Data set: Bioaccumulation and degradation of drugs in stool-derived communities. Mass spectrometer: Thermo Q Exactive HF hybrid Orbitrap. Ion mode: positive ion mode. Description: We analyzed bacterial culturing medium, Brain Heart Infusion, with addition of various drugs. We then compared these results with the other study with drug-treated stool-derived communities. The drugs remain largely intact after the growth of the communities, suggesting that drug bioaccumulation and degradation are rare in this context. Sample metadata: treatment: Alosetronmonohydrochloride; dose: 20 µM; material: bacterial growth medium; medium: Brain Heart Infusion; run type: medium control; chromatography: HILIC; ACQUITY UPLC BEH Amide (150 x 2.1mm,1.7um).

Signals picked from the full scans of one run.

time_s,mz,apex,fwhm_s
80,184.0969,6.4e5,11
80,168.0478,4.3e5,7
80,263.1052,4.3e5,10
80,167.0638,3.6e5,6
80,224.0917,6.1e5,8
81,110.0203,1.8e6,7
81,286.1762,4.2e5,24
81,136.0618,9.6e5,9
81,251.1027,8.9e5,7
81,364.1849,5.5e5,9
81,159.0916,5.5e5,8
81,102.0553,4.8e5,13
81,293.1592,3.8e5,13
82,201.1234,1.8e6,9
82,125.1075,8.9e5,6
82,275.1602,5.8e5,21
82,180.0880,5.7e5,8
82,338.1688,5.2e5,10
82,338.3417,4.1e5,24
82,252.1092,4.2e6,7
82,253.1910,5.3e5,14
82,453.2709,3.6e5,35
83,397.2446,8.4e5,9
83,115.0868,7.3e5,6
83,257.1131,5.9e5,7
83,212.0934,4.1e5,9
83,161.0921,3.0e6,5
83,322.0486,1.5e6,6
83,169.1335,7.5e5,10
83,60.0448,1.8e6,2
83,197.0921,1.1e6,6
83,507.1173,7.5e5,4
84,190.1074,1.5e6,8
84,249.0844,8.0e5,4
84,143.0815,4.1e5,9
85,250.0587,7.5e5,6
85,195.0764,4.4e6,8
85,124.0951,1.2e6,2
85,492.1177,1.2e6,4
85,142.0975,7.2e5,8
85,172.0968,7.2e5,8
86,316.1294,1.6e6,6
86,246.1125,1.1e6,10
86,449.2371,1.0e6,8
86,127.0615,6.8e5,4
86,263.1502,5.4e5,15
86,222.0873,5.1e5,8
86,84.0448,5.1e5,9
86,445.1807,4.4e5,5
86,128.0819,3.0e6,7
86,413.2395,1.6e6,12
86,435.2214,1.3e6,9
86,193.1335,1.0e6,9
86,110.0351,9.4e5,6
86,150.0914,7.1e5,15
86,273.1596,6.6e5,11
86,430.2664,5.6e5,10
86,307.1501,5.0e5,15
86,398.1036,4.2e5,12
86,285.1600,3.8e5,9
86,128.0455,4.0e5,6
86,74.0605,3.4e5,9
87,390.2021,5.2e5,11
87,214.1074,5.0e5,9
87,312.0278,1.2e6,6
87,295.1241,9.7e5,3
87,299.0323,5.7e5,7
87,317.1355,4.2e5,7
88,60.0449,2.9e6,8
88,293.7400,7.1e5,5
88,198.0949,3.6e5,7
88,215.1024,1.5e6,17
88,186.0760,5.7e5,13
88,295.1131,5.7e5,4
88,218.1023,3.5e6,5
88,295.0623,1.8e6,4
88,295.1298,1.5e6,5
88,295.2434,1.2e6,4
88,296.1785,5.7e5,5
88,240.0843,4.8e5,5
88,395.1597,4.6e5,4
89,74.0969,4.2e6,2
89,225.1596,1.2e6,9
89,200.0917,1.0e6,14
89,248.1024,1.0e6,10
89,73.7901,3.6e5,6
90,206.0457,1.7e6,8
90,267.0771,8.6e5,10
90,295.1191,6.7e5,6
90,478.2121,4.9e5,9
90,417.1410,4.1e5,4
90,205.0972,3.7e5,9
90,450.1341,3.5e5,7
90,222.0198,8.4e5,8
90,312.1342,1.9e6,11
90,127.0391,9.3e5,6
90,232.1191,3.8e5,27
91,197.1729,2.5e6,118
91,178.0975,1.4e6,9
91,198.0873,6.6e5,7
